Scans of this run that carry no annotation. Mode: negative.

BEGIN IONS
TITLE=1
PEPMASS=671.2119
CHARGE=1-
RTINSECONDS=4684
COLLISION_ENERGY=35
657.0296 26
653.8695 31
626.3759 10
625.5080 19
612.5650 10
595.5815 18
535.1908 100
529.3837 36
496.2989 14
407.3966 12
400.3916 12
380.9580 70
341.3630 18
293.3565 25
END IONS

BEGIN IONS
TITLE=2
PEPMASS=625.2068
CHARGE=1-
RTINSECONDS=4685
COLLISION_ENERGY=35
506.0270 3
489.2255 18
488.2447 100
487.2599 29
314.1725 3
313.1522 4
END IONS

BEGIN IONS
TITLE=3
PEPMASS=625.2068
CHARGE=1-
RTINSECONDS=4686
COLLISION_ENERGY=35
487.2990 100
313.2130 2
END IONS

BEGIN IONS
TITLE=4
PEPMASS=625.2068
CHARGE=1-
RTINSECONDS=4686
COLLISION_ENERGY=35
505.0737 2
488.2522 26
487.2915 100
313.1481 4
END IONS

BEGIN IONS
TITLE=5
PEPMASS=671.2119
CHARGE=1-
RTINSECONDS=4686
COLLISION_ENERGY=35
667.5373 38
633.2036 31
626.1093 100
579.8102 16
549.4678 21
526.4269 27
520.4885 18
486.5062 35
479.3027 34
468.3510 26
461.1437 25
381.0633 38
314.2097 28
255.1827 28
END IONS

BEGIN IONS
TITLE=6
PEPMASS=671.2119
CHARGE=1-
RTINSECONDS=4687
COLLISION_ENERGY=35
658.5018 82
644.5627 68
640.3868 94
625.9177 60
610.7737 95
599.7271 100
585.2764 67
580.5245 54
528.4047 62
527.5027 91
460.5037 53
419.0818 51
341.3992 58
312.1994 51
END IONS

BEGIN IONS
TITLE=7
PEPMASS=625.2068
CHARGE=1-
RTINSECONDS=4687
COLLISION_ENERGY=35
506.1146 9
504.9937 2
489.2675 25
488.2469 100
487.2576 26
434.2869 3
314.2327 10
313.1575 8
END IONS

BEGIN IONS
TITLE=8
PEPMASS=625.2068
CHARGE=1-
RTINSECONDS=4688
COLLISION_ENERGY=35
487.2308 100
313.1394 3
END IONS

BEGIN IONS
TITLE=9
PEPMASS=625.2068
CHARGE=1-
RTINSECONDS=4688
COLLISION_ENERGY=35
505.0480 3
488.2511 14
487.2709 100
313.1498 5
END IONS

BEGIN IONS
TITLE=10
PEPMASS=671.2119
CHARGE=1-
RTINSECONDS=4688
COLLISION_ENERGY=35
653.5757 100
652.0856 44
633.7097 25
597.5532 38
579.6013 32
542.5523 45
526.4707 25
489.2007 84
441.4662 39
355.2859 60
341.3017 46
311.2902 32
287.2196 51
255.2654 73
END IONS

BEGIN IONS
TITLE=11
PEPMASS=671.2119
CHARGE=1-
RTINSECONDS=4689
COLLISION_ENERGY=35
653.4056 32
641.0756 23
610.8942 23
586.2974 42
532.5584 36
518.4486 24
499.4087 32
494.9253 27
492.3297 25
476.5236 17
440.2106 47
314.1054 20
313.1306 100
307.1006 18
END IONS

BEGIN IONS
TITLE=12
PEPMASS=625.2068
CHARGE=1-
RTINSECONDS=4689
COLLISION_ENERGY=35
506.0531 7
489.1982 9
488.2620 100
487.3080 32
434.2205 3
314.1627 8
313.1553 8
END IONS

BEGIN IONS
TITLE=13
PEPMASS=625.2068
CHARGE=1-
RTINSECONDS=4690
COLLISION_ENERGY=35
505.1110 3
487.2085 100
313.2068 5
END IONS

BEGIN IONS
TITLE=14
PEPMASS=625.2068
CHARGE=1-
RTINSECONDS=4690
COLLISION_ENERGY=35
505.0450 6
488.3099 27
487.2377 100
433.2057 3
314.1467 2
313.1380 10
END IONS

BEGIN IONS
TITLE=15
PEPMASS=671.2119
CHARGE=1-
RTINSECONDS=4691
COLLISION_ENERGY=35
654.3329 100
653.4562 21
627.2427 27
596.5843 56
594.9792 59
575.2397 68
551.3376 30
511.4370 50
499.2072 28
487.3486 33
485.1502 77
481.6646 44
434.2816 60
311.3780 37
END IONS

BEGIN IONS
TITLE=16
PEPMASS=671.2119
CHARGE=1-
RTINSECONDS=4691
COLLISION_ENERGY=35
653.3557 34
641.6200 22
628.3195 32
624.7543 21
583.6057 100
553.3329 18
542.8558 62
524.4765 20
516.1295 31
492.1321 30
475.5738 25
359.6722 20
341.3250 15
313.3818 21
END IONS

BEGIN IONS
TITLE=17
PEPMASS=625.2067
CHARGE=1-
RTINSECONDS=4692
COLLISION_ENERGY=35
505.0369 4
487.2233 100
313.2287 7
END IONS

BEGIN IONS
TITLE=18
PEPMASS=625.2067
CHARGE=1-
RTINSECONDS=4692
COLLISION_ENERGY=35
505.0461 7
488.2911 17
487.2393 100
433.2272 3
314.2624 2
313.1665 13
END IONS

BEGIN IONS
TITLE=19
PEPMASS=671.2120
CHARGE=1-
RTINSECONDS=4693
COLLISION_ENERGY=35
665.1816 27
656.4378 46
625.3755 100
609.4328 92
606.1906 56
582.9833 45
561.2821 27
517.2406 19
499.2182 20
477.3543 48
418.2726 16
311.3860 18
299.3575 17
217.0712 23
END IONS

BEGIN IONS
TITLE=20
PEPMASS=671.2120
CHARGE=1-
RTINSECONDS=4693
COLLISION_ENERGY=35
656.8057 29
628.1995 30
626.3279 100
618.0703 35
612.7982 20
597.1972 17
552.9543 28
542.6005 54
507.8748 14
466.8398 13
417.4144 27
415.3298 31
414.2664 18
293.8188 15
END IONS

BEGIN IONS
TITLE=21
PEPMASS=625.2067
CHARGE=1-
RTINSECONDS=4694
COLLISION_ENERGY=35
505.1011 5
487.2294 100
433.1894 2
313.2621 10
END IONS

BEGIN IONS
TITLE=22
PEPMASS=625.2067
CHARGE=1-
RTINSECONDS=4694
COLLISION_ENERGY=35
506.0954 2
505.0270 10
488.3209 21
487.2338 100
433.2405 5
314.2054 3
313.1502 18
END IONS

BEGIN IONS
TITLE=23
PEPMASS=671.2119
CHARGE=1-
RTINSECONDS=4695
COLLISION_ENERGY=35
656.4035 28
651.4388 30
639.5097 42
626.5272 35
625.3973 100
583.6699 27
562.0412 28
560.5916 32
535.0914 42
504.2905 38
340.9203 26
312.1531 22
295.3310 34
200.8051 23
END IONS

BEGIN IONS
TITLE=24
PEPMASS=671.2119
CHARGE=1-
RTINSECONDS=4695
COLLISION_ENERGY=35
654.6170 28
650.5419 56
646.6092 100
638.5925 68
628.3268 50
626.1047 84
606.5254 45
598.0307 49
520.2665 43
506.1326 44
449.6770 31
427.3870 52
353.1526 32
312.1351 27
END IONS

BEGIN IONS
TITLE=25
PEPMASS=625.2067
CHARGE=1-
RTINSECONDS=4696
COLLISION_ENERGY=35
505.1319 7
487.2371 100
433.3408 4
313.1895 13
END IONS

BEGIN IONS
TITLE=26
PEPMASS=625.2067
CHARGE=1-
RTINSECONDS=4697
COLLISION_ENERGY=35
506.0881 4
505.0580 18
488.3030 17
487.2327 100
461.2238 3
433.2299 6
314.1863 6
313.1816 30
END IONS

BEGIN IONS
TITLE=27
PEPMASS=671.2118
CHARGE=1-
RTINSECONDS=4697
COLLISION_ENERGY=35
653.5976 100
639.2918 20
635.5084 19
626.6351 46
625.4644 78
573.3373 16
561.0534 17
543.5206 17
504.4380 23
492.4553 53
417.3839 52
369.0839 21
358.1371 20
301.1209 20
END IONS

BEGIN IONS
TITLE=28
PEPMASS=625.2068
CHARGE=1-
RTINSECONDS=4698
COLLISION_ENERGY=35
505.0280 10
487.2389 100
461.2723 2
433.2849 6
313.1734 19
END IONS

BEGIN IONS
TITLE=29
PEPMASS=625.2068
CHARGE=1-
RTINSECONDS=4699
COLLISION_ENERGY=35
506.1560 8
505.0400 31
488.2347 50
487.2489 100
461.1189 4
434.2402 4
433.1725 12
341.1835 2
314.1522 12
313.1084 55
193.0944 2
END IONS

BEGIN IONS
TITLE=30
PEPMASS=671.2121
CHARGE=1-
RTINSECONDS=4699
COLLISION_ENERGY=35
639.4673 29
625.0129 100
599.3577 27
587.1274 15
575.3151 41
553.2854 18
521.3830 21
514.3843 19
459.2487 28
445.2175 42
430.2358 21
415.7641 33
312.3649 37
275.2014 34
END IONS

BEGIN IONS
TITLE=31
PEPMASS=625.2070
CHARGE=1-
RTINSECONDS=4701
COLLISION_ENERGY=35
505.1127 16
487.2269 100
461.2865 2
433.2624 7
313.1304 29
END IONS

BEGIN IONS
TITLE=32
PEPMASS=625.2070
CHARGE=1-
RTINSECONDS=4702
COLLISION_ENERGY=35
505.9740 12
505.0284 43
488.2925 55
487.2377 100
461.1968 11
434.2975 5
433.1746 16
341.1783 4
314.2186 17
313.1274 80
193.0546 5
END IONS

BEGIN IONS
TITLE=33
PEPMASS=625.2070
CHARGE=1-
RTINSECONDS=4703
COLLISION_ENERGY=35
505.0365 18
487.2170 100
461.3063 5
433.2183 8
341.2274 2
313.1408 35
192.9458 2
END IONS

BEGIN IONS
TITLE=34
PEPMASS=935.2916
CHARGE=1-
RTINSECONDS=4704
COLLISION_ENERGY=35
815.1179 76
797.3087 11
787.2880 56
771.2358 100
743.2879 19
677.2446 12
651.2373 12
623.2234 33
607.2903 10
579.3250 30
503.1093 4
487.1848 6
459.2110 14
415.2135 6
END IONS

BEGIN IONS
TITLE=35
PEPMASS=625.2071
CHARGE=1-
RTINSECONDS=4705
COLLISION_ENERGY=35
505.0418 22
487.3105 100
461.0938 4
433.3300 9
341.1579 3
313.2234 49
193.0446 2
END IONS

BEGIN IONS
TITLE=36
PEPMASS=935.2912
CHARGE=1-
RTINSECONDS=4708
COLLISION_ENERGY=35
815.1564 76
797.3734 11
787.3553 53
771.3201 100
743.2812 14
677.3654 9
651.1942 13
623.2769 31
607.2814 11
579.2360 32
487.2327 5
459.2055 17
443.3257 3
415.1394 5
END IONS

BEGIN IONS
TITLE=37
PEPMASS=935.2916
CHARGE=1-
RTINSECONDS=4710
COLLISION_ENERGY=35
815.1585 71
797.3416 11
787.2919 62
771.2803 100
743.3233 18
677.2891 10
651.1428 10
623.3201 35
607.2831 8
579.2806 37
487.0955 4
459.1685 15
443.1466 3
415.2936 7
END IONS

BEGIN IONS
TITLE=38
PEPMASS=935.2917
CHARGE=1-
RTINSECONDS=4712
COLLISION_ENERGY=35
815.2315 77
797.3426 11
787.3187 65
771.2426 100
743.2474 15
677.3342 13
651.1955 13
623.3083 28
607.3581 10
579.2441 35
503.2421 4
487.1446 5
459.1426 14
415.2511 5
END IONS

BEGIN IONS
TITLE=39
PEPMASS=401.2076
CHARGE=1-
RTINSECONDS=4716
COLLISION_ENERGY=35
383.2198 7
357.3090 100
314.3057 14
274.2587 5
272.2940 23
271.1606 16
255.2586 6
254.2867 5
246.0829 6
234.2270 7
229.2298 5
203.1371 22
192.0630 7
165.1574 13
END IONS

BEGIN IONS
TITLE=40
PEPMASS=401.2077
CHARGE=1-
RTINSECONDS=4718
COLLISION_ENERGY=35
383.3093 6
357.2655 100
314.3156 13
274.2615 4
272.1888 27
271.1429 14
255.2608 7
254.1421 5
246.1415 5
234.2024 5
229.1929 5
203.1531 23
192.0757 6
165.0792 12
END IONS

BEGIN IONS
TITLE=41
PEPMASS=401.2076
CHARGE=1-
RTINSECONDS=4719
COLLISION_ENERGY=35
357.2796 100
314.2965 15
272.2313 26
271.1466 16
254.2318 6
246.1338 5
234.2195 6
232.0200 4
229.2125 5
203.1880 23
192.0055 7
189.1741 5
185.9664 5
165.1097 15
END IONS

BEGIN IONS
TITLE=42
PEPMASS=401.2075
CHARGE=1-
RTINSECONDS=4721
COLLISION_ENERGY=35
383.2729 4
357.2846 100
314.3702 11
272.1764 23
271.1366 15
255.2339 4
254.1631 6
246.1689 6
245.1679 4
203.1378 22
192.9954 4
192.0419 6
189.0938 6
165.1602 12
END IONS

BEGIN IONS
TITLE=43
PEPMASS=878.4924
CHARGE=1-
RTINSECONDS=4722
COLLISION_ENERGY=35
842.2046 18
832.1199 24
814.1550 38
793.3917 24
712.0513 26
702.2846 41
652.2464 24
605.3847 34
604.4995 20
574.4392 18
560.5598 37
476.3931 100
465.1528 29
343.2872 37
END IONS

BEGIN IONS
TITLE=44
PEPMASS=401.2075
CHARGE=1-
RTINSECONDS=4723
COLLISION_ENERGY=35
357.2574 100
314.3333 10
272.2729 24
271.2209 17
255.2087 6
246.1873 7
245.2227 6
234.2436 7
203.1738 24
193.1364 5
192.0104 7
189.2150 5
186.0253 5
165.0777 14
END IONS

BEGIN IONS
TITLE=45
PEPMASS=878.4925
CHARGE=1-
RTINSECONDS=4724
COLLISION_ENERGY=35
860.2864 62
842.3484 45
832.4691 79
814.9017 57
795.3450 35
777.9916 33
701.2092 48
684.4311 75
620.3312 31
548.1203 31
476.4668 100
401.4456 48
357.0433 30
336.9141 41
END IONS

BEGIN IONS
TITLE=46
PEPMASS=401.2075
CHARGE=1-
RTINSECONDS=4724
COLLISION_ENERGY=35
384.3670 6
358.3929 100
357.4052 35
315.2483 11
273.1653 16
272.1992 21
271.2611 7
255.1340 7
246.1376 6
204.1786 15
203.1429 12
192.1563 6
166.1844 6
165.2111 9
END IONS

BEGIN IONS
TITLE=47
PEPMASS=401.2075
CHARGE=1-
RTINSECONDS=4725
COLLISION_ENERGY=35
357.2586 100
340.3140 5
314.3354 11
272.2789 27
271.1487 16
255.2008 6
254.2595 5
246.0969 6
234.2578 6
229.1510 5
203.1922 25
192.0847 7
189.2052 5
165.1183 12
END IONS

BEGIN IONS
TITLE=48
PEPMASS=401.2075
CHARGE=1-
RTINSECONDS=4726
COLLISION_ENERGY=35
358.3176 100
357.3192 67
315.2737 15
314.2780 8
273.2862 20
272.2017 32
271.2966 15
255.1795 7
204.2374 14
203.1451 21
193.2318 8
192.1176 7
166.1909 7
165.1104 15
END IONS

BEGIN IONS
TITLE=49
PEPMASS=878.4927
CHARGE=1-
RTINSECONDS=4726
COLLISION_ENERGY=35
860.4980 18
859.3998 18
842.7197 12
831.3644 20
783.0073 13
765.3162 11
731.7891 9
702.3583 19
701.3646 10
560.4312 13
547.2469 24
545.7986 12
476.4282 100
420.0111 19
END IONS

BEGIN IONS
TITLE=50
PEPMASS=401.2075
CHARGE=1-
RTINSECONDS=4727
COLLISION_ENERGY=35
383.3123 5
357.2499 100
314.2662 16
272.2353 25
271.1360 15
255.1438 4
254.1974 5
246.0912 6
245.2890 4
234.2972 4
229.1220 4
203.1362 23
192.0304 7
165.1322 14
END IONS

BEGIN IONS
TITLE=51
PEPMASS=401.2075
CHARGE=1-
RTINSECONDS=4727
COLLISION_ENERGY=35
358.2878 100
357.3065 26
273.1977 21
272.2421 24
271.2144 7
256.1969 6
255.1846 8
246.2530 7
230.2324 6
204.1115 12
203.1398 14
193.0585 7
166.1313 9
165.1900 11
END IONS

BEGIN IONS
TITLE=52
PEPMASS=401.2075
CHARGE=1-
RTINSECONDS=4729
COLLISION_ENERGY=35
383.2835 5
357.3423 100
314.2393 11
272.1765 31
271.1855 18
255.2130 6
254.1607 5
246.1027 7
245.1352 6
232.1368 5
229.2686 6
203.1035 25
192.1064 8
165.0826 15
END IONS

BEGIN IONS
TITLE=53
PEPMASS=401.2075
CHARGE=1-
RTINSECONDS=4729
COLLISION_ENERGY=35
358.3091 100
357.3382 43
315.3191 8
314.3269 6
273.2546 19
272.2503 27
271.1593 11
256.2498 6
255.2123 9
246.1302 9
204.2013 13
203.1414 16
166.0858 7
165.1386 11
END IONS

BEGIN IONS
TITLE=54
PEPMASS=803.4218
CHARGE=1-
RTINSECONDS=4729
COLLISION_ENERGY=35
785.3152 24
765.3542 14
759.4317 11
756.5190 17
742.9797 12
680.4789 24
665.3644 19
647.0486 9
556.9174 9
491.2397 14
472.3198 39
470.1546 10
401.3029 100
339.2430 9
END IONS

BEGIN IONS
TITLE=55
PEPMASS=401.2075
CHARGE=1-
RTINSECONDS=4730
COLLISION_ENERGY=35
357.3827 100
340.2324 5
314.2707 11
274.2129 5
272.2302 25
271.1883 14
255.2502 7
254.1703 5
246.2006 7
234.2555 4
229.1101 5
203.1194 23
189.1354 6
165.1108 13
END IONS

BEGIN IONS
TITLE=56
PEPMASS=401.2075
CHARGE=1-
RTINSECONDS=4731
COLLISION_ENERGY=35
358.2998 73
357.3020 100
315.3816 9
314.3044 11
273.2796 15
272.2098 39
271.1660 16
255.1675 8
246.0986 8
204.1852 11
203.0986 24
193.1107 7
192.0849 10
165.1333 18
END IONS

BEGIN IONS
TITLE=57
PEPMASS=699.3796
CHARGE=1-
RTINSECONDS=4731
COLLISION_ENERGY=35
653.2410 100
397.2598 5
END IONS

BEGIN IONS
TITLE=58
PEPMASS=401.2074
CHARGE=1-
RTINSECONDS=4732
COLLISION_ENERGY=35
383.2623 5
357.2828 100
314.3660 13
274.2573 6
272.1977 28
271.1794 15
255.2248 5
254.0959 5
246.1943 5
234.2427 5
203.1934 24
192.0160 8
186.0335 5
165.0961 13
END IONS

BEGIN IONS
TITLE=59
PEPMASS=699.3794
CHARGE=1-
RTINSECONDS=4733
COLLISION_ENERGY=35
653.2409 100
397.2142 7
END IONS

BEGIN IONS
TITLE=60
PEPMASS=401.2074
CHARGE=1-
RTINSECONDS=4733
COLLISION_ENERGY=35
358.2988 100
357.2597 65
315.3310 13
314.2729 9
273.2266 20
272.2227 32
271.2218 14
255.2224 8
246.1642 9
204.1467 16
203.1721 20
193.1833 7
192.0750 7
165.0934 15
END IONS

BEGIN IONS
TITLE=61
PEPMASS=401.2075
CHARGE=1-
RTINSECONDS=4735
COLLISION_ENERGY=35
383.2838 5
357.2884 100
314.2765 11
272.2281 26
271.2483 17
255.1817 6
254.2311 6
246.1620 7
234.1551 5
229.1435 5
203.1700 26
192.1040 6
189.2008 6
165.1308 14
END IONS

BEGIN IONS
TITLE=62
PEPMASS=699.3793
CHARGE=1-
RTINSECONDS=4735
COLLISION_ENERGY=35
653.3230 100
397.1588 9
END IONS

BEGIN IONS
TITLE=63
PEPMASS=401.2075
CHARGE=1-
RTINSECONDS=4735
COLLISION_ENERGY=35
358.3244 84
357.3006 100
315.2366 10
314.2841 10
273.1967 18
272.2157 39
271.1641 19
255.1948 12
246.1487 9
204.1294 17
203.0913 34
193.0693 9
192.0788 12
165.1043 19
END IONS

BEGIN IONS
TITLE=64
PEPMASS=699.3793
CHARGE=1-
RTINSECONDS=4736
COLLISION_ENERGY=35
683.4780 4
656.6537 2
654.3229 100
653.2700 41
624.3817 2
397.1980 7
339.4211 3
END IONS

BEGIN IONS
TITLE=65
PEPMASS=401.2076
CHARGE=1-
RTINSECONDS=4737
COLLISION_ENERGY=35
383.2423 5
357.3689 100
314.3122 12
272.2778 28
271.2378 17
255.2100 6
254.1215 6
246.2243 7
229.2143 5
203.1237 21
192.0497 6
189.1710 6
186.0044 6
165.1714 15
END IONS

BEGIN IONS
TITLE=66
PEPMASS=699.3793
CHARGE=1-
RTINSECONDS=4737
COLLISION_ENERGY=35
653.2144 100
397.2542 9
END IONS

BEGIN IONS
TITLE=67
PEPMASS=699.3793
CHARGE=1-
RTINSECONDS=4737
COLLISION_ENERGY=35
682.4214 2
654.2864 100
653.2261 30
564.4059 4
538.2394 3
398.1918 8
397.2960 7
END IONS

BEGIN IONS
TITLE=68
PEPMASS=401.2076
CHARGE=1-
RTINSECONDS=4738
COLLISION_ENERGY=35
358.3177 100
357.3115 58
315.3362 12
314.2890 7
273.1819 18
272.2063 33
271.0976 10
255.1667 10
247.1996 7
246.1528 8
204.1676 15
203.1273 21
192.1607 10
165.0450 11
END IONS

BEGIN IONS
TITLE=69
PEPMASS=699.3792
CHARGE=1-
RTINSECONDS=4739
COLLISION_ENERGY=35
653.3006 100
397.1714 7
END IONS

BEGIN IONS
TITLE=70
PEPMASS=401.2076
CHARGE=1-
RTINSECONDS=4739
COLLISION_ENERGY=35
357.2729 100
314.3007 12
272.2976 25
271.2005 15
255.2355 5
254.1970 5
246.1625 6
245.1877 5
234.2314 5
229.1841 6
203.1700 20
192.0250 6
189.2103 4
165.0587 11
END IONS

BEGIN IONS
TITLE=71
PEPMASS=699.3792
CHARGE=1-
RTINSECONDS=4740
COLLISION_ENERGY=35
654.2391 100
653.4892 10
415.4317 4
398.1527 5
397.1912 7
352.9373 3
END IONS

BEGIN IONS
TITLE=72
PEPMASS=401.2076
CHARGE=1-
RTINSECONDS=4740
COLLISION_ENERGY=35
384.3424 8
358.2941 100
357.3952 37
315.3779 11
314.3649 5
275.2336 5
273.2297 25
272.2254 25
256.2574 6
255.2693 6
246.0068 11
204.1960 18
203.0838 14
193.1288 5
END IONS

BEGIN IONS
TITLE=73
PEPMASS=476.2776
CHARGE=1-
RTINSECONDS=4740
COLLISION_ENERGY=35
279.2531 100
END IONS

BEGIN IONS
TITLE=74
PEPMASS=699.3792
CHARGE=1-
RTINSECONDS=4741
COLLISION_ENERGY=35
653.3322 100
397.2935 7
END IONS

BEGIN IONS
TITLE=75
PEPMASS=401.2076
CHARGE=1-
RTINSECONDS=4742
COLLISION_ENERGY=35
383.3672 5
357.2796 100
314.3427 11
274.2544 5
272.2661 24
271.2174 12
255.1601 5
254.1811 5
234.2646 7
229.1617 5
203.0962 18
191.9876 5
189.1816 4
165.1661 13
END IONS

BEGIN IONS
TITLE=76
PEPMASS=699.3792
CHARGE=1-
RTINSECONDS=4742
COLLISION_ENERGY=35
682.5938 3
674.0358 2
654.3558 100
653.2006 36
607.6786 3
398.3195 2
396.9735 7
272.1957 2
END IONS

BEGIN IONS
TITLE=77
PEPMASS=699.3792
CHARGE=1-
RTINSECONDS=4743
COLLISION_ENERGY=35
683.4300 10
657.0764 3
655.3770 100
654.5967 18
653.2634 5
621.2545 5
593.1464 3
573.4680 3
416.2750 3
415.3861 3
401.4647 3
399.2690 6
254.0754 3
END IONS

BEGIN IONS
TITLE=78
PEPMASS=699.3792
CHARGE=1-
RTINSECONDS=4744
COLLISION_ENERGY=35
653.2531 100
397.1844 8
END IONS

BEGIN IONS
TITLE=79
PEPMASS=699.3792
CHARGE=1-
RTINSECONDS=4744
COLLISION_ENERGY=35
682.0884 3
654.3027 100
653.1026 23
398.2822 3
396.9344 4
END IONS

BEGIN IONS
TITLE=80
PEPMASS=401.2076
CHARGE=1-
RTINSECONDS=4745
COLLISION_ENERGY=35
383.3141 4
357.3555 100
314.2770 8
272.2505 22
271.1549 14
254.0719 4
245.2854 5
234.2968 7
232.0287 4
203.1626 18
193.1121 5
192.1282 6
189.1077 5
165.0999 10
END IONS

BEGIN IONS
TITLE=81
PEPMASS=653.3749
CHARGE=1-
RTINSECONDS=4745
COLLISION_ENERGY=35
415.2632 27
397.2595 100
323.1995 3
305.2814 5
287.1890 4
235.1306 4
END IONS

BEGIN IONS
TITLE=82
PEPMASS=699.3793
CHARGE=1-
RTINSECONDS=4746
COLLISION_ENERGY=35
653.2336 100
397.1445 7
END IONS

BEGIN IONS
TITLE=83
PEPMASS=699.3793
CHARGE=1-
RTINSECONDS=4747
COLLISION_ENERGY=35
683.7720 5
682.6638 6
668.6801 2
656.3417 2
654.4754 100
653.8531 35
627.3215 2
621.3456 3
603.3001 2
397.1816 11
358.3826 3
272.2521 3
END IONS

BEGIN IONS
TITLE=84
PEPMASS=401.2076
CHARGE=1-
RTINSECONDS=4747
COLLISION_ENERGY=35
383.3717 8
357.2892 100
314.3287 12
274.2151 4
272.1755 31
271.2230 17
255.2473 5
246.1040 8
245.1885 4
229.1532 4
203.1621 28
192.1312 5
186.1289 4
165.1304 15
END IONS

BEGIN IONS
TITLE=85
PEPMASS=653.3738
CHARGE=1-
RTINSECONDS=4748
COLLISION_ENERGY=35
638.1810 2
634.8973 3
607.0464 3
501.4931 2
415.2422 49
397.2490 100
305.1556 9
287.1213 5
253.1630 3
235.0942 12
END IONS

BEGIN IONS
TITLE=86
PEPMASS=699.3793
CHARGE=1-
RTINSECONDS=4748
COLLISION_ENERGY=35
685.6940 3
683.3508 6
681.3258 4
655.3038 100
654.6167 31
609.0093 3
515.5148 5
447.4192 7
445.7443 4
397.2979 4
359.4362 6
343.2168 4
325.4012 3
266.2225 8
END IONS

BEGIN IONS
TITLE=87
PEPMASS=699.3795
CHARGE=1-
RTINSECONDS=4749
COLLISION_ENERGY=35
653.2432 100
397.1995 7
END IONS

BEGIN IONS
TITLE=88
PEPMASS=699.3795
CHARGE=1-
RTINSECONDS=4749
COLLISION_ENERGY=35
691.1295 5
654.2939 100
653.4139 18
539.9278 3
398.1396 4
397.1337 9
272.0534 2
END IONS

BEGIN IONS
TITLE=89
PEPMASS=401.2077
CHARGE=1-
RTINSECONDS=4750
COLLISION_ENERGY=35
383.2492 7
357.3619 100
355.2443 6
314.3152 14
272.2088 27
271.2811 13
255.3205 5
246.2179 6
234.2225 8
232.0920 5
229.1357 4
203.0693 20
192.1837 5
165.1653 10
END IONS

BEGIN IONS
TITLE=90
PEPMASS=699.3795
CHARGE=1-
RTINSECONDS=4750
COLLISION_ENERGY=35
684.5439 9
683.0928 19
665.2458 5
663.3353 18
655.2492 100
654.4214 19
653.2015 10
638.0675 5
630.2380 5
621.2216 8
448.4799 9
447.4433 4
443.3926 6
283.2852 5
END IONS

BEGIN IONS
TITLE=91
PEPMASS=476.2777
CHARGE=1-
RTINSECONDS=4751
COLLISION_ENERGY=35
279.2499 100
END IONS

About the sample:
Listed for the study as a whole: Petroselinum crispum, blank sample
Mass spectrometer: LTQ-FT (Thermo Fisher Scientific)
Run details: tissue: root; treatment: cultivation shelf grown; cultivar: Paramount
Project: LC-MS analysis of parsley
